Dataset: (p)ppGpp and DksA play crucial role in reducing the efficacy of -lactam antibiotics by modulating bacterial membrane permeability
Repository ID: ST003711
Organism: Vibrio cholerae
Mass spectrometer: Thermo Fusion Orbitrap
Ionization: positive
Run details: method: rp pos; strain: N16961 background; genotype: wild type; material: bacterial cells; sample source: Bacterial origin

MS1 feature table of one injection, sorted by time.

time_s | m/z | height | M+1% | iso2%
142 | 267.2683 | 6.2e3 | - | -
142 | 431.0682 | 5.6e3 | - | -
144 | 165.0910 | 4.5e4 | - | -
144 | 267.0588 | 2.7e4 | - | -
144 | 159.9692 | 2.5e4 | - | -
144 | 167.9716 | 1.9e4 | - | -
144 | 463.1309 | 1.7e4 | - | -
144 | 217.1071 | 1.2e4 | - | -
144 | 152.9692 | 6.9e3 | - | -
144 | 267.2318 | 6.6e3 | - | -
144 | 197.1156 | 6.5e3 | - | -
146 | 113.0347 | 4.7e4 | - | -
146 | 245.0768 | 3.9e4 | - | -
146 | 163.0182 | 1.5e4 | - | -
146 | 146.9740 | 1.2e4 | - | -
146 | 211.1329 | 6.6e3 | - | -
147 | 278.5725 | 3.7e4 | 20 | -
147 | 131.1067 | 8.8e3 | - | -
147 | 273.1672 | 7.7e3 | - | -
147 | 307.1123 | 6.0e3 | - | -
149 | 135.9454 | 2.2e4 | - | -
149 | 183.1015 | 1.4e4 | - | -
149 | 105.9349 | 1.1e4 | - | -
149 | 175.0358 | 7.6e3 | - | -
149 | 302.1719 | 6.1e3 | - | -
149 | 194.1621 | 6.0e3 | - | -
151 | 167.0554 | 2.0e4 | - | -
151 | 146.0449 | 9.1e3 | - | -
151 | 163.0390 | 7.3e3 | - | -
151 | 207.2107 | 6.7e3 | - | -
151 | 158.9613 | 6.4e3 | - | -
153 | 391.1087 | 1.9e4 | - | -
153 | 161.9696 | 1.5e4 | - | -
153 | 149.0449 | 1.4e4 | - | -
153 | 81.0449 | 7.4e3 | - | -
153 | 143.0339 | 5.8e3 | - | -
155 | 106.9921 | 1.8e4 | - | -
155 | 116.9474 | 8.4e3 | - | -
155 | 455.4072 | 8.4e3 | - | -
155 | 125.0710 | 6.5e3 | - | -
155 | 375.1018 | 6.2e3 | - | -
156 | 227.2370 | 1.6e4 | - | -
156 | 269.1608 | 1.5e4 | - | -
158 | 152.9975 | 2.3e4 | - | -
158 | 125.0026 | 1.6e4 | - | -
158 | 181.9508 | 9.4e3 | - | -
158 | 331.2844 | 7.8e3 | - | -
158 | 208.1543 | 7.4e3 | - | -
158 | 278.1832 | 7.0e3 | - | -
158 | 270.2509 | 6.2e3 | - | -
158 | 177.1275 | 5.6e3 | - | -
160 | 105.0034 | 3.1e4 | - | -
160 | 122.0682 | 1.4e4 | - | -
160 | 166.9557 | 8.2e3 | - | -
160 | 223.1604 | 8.2e3 | - | -
160 | 96.0890 | 6.6e3 | - | -
160 | 272.2302 | 6.3e3 | - | -
160 | 110.0601 | 6.1e3 | - | -
160 | 235.1904 | 5.5e3 | - | -
160 | 206.1985 | 4.7e3 | - | -
162 | 146.9376 | 3.3e4 | - | -
162 | 134.9869 | 2.6e4 | - | -
162 | 176.9845 | 2.4e4 | - | -
162 | 76.0395 | 1.4e4 | - | -
162 | 535.1884 | 9.3e3 | - | -
162 | 91.0543 | 6.0e3 | - | -
162 | 93.0128 | 5.9e3 | - | -
162 | 241.9540 | 5.8e3 | - | -
162 | 181.0854 | 5.4e3 | - | -
162 | 139.9633 | 5.3e3 | - | -
163 | 159.1380 | 1.9e4 | - | -
163 | 100.0394 | 9.6e3 | - | -
163 | 153.9559 | 8.2e3 | - | -
163 | 115.0503 | 8.0e3 | - | -
163 | 203.1277 | 7.7e3 | - | -
163 | 193.9872 | 7.2e3 | - | -
163 | 289.2374 | 6.5e3 | - | -
163 | 203.1431 | 6.5e3 | - | -
163 | 163.9650 | 5.8e3 | - | -
165 | 136.9532 | 4.8e4 | - | -
165 | 224.0670 | 2.2e4 | - | -
165 | 184.9693 | 1.4e4 | - | -
165 | 362.1387 | 1.3e4 | - | -
165 | 143.1180 | 1.2e4 | - | -
165 | 258.2509 | 1.2e4 | - | -
165 | 209.1900 | 1.2e4 | - | -
165 | 248.9674 | 7.9e3 | - | -
165 | 282.2792 | 7.9e3 | - | -
165 | 241.1799 | 7.2e3 | - | -
165 | 161.1172 | 6.5e3 | - | -
165 | 140.9401 | 5.4e3 | - | -
167 | 164.9481 | 4.9e4 | - | -
167 | 161.0122 | 1.9e4 | - | -
167 | 171.1744 | 1.8e4 | - | -
167 | 265.2526 | 1.1e4 | - | -
167 | 86.1047 | 1.0e4 | - | -
167 | 117.1023 | 8.0e3 | - | -
167 | 182.9851 | 7.1e3 | - | -
167 | 142.1308 | 5.9e3 | - | -
167 | 252.1887 | 5.4e3 | - | -
